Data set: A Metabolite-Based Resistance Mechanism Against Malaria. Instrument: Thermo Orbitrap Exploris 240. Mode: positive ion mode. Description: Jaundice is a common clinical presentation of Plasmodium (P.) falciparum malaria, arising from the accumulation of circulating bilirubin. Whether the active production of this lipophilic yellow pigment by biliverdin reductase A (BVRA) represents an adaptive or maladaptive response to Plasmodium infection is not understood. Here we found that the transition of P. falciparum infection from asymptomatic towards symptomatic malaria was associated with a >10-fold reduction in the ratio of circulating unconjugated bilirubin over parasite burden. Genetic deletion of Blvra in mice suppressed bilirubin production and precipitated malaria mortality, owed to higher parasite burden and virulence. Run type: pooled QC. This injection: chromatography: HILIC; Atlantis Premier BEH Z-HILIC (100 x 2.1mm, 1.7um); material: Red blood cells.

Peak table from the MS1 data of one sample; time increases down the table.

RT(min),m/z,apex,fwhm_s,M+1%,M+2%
16.81,800.4196,3.0e5,19,-,-
16.81,779.5177,3.0e5,36,-,-
16.81,759.6518,2.7e5,7,-,-
16.81,837.3295,2.6e5,7,-,-
16.81,760.3485,2.2e5,9,-,-
16.81,888.9378,2.1e5,18,-,-
16.81,843.0542,2.1e5,20,-,-
16.81,795.6304,1.8e5,13,-,-
16.81,802.2071,1.6e5,12,-,-
16.82,843.4426,3.7e5,22,-,-
16.82,758.6512,3.1e5,5,-,-
16.82,799.8398,2.8e5,10,-,-
16.82,845.4395,2.3e5,14,-,-
16.82,895.7005,1.8e5,14,-,-
16.84,841.8334,5.3e5,6,-,-
16.84,800.5735,4.0e5,5,-,-
16.84,891.3518,3.6e5,20,-,-
16.84,890.2348,3.2e5,6,-,-
16.84,892.9383,3.0e5,6,-,-
16.84,797.7358,2.8e5,17,-,-
16.84,848.1055,2.7e5,31,-,-
16.84,722.3815,2.6e5,5,-,-
16.84,758.0981,2.5e5,6,-,-
16.84,837.1630,2.2e5,25,-,-
16.84,799.7862,1.9e5,18,-,-
16.84,885.4660,1.5e5,17,-,-
16.85,797.6830,3.0e5,14,-,-
16.85,847.1049,2.4e5,8,-,-
16.85,839.9979,2.2e5,6,-,-
16.85,840.0535,2.2e5,16,-,-
16.85,848.2741,2.0e5,6,-,-
16.85,891.4685,2.0e5,40,-,-
16.85,794.1562,1.9e5,8,-,-
16.85,801.5216,1.4e5,6,-,-
16.85,801.2050,1.2e5,6,-,-
16.87,796.3162,4.9e5,5,-,-
16.87,796.1054,3.0e5,10,-,-
16.87,798.7355,3.0e5,12,-,-
16.87,839.0543,2.4e5,12,-,-
16.87,893.6435,2.1e5,24,-,-
16.87,847.9944,2.0e5,9,-,-
16.87,795.8398,1.6e5,9,-,-
16.87,796.5799,1.6e5,7,-,-
16.87,847.2739,1.1e5,9,-,-
16.88,847.0510,3.2e5,12,-,-
16.88,794.6837,3.2e5,16,-,-
16.88,896.6425,2.2e5,9,-,-
16.88,805.5293,1.9e5,24,-,-
16.90,802.1013,1.9e5,6,-,-
16.91,846.6620,2.5e5,6,-,-
16.91,795.5788,2.2e5,7,-,-
16.91,888.5263,1.9e5,8,-,-
16.91,848.2171,1.9e5,19,-,-
16.91,756.6995,1.1e5,8,-,-
16.93,846.7180,2.6e5,25,-,-
16.93,889.5272,2.5e5,31,-,-
16.93,779.3354,1.5e5,14,-,-
16.93,845.6604,1.4e5,13,95,-
16.93,897.8175,1.4e5,12,-,-
16.93,300.2012,1.2e5,8,-,-
16.93,714.5580,1.2e5,6,-,-
16.93,887.0552,1.0e5,8,-,-
16.93,754.3490,1.0e5,6,-,-
16.94,850.4484,3.3e5,25,-,-
16.94,896.7606,2.7e5,12,-,-
16.94,794.1026,2.7e5,17,-,-
16.94,847.9395,2.6e5,6,-,-
16.94,805.6322,2.3e5,17,-,-
16.94,756.4002,2.1e5,15,-,-
16.94,759.8976,2.0e5,13,77,-
16.94,896.3472,1.7e5,6,-,-
16.94,184.0730,1.3e5,36,-,-
16.96,891.5872,2.7e5,38,-,-
16.96,723.2391,1.7e5,9,-,-
16.97,844.4956,3.6e5,26,-,-
16.97,840.8332,2.6e5,9,-,-
16.99,840.3879,5.0e5,16,-,-
16.99,844.4408,4.1e5,11,-,-
16.99,794.9994,3.3e5,13,-,-
16.99,800.1018,2.8e5,25,-,-
16.99,779.6999,2.8e5,24,-,-
16.99,839.6096,2.7e5,20,-,-
16.99,858.3369,2.6e5,15,-,-
16.99,805.8968,2.4e5,5,-,-
16.99,839.7768,2.4e5,7,-,-
16.99,793.3659,2.3e5,11,-,-
16.99,755.0991,2.2e5,14,-,-
16.99,723.3832,2.1e5,23,-,-
16.99,795.9472,1.7e5,7,-,-
16.99,896.8187,1.5e5,16,-,-
16.99,803.7341,1.2e5,7,-,-
17.00,757.0510,6.2e5,11,-,-
17.00,840.3319,5.8e5,11,-,-
17.00,840.2205,5.1e5,9,-,-
17.00,846.9410,4.1e5,19,-,-
17.00,893.9362,3.5e5,22,-,-
17.00,721.0968,3.1e5,4,135,-
17.00,858.4481,2.9e5,11,-,-
17.00,850.1127,2.8e5,8,-,-
17.00,795.4200,2.7e5,11,-,-
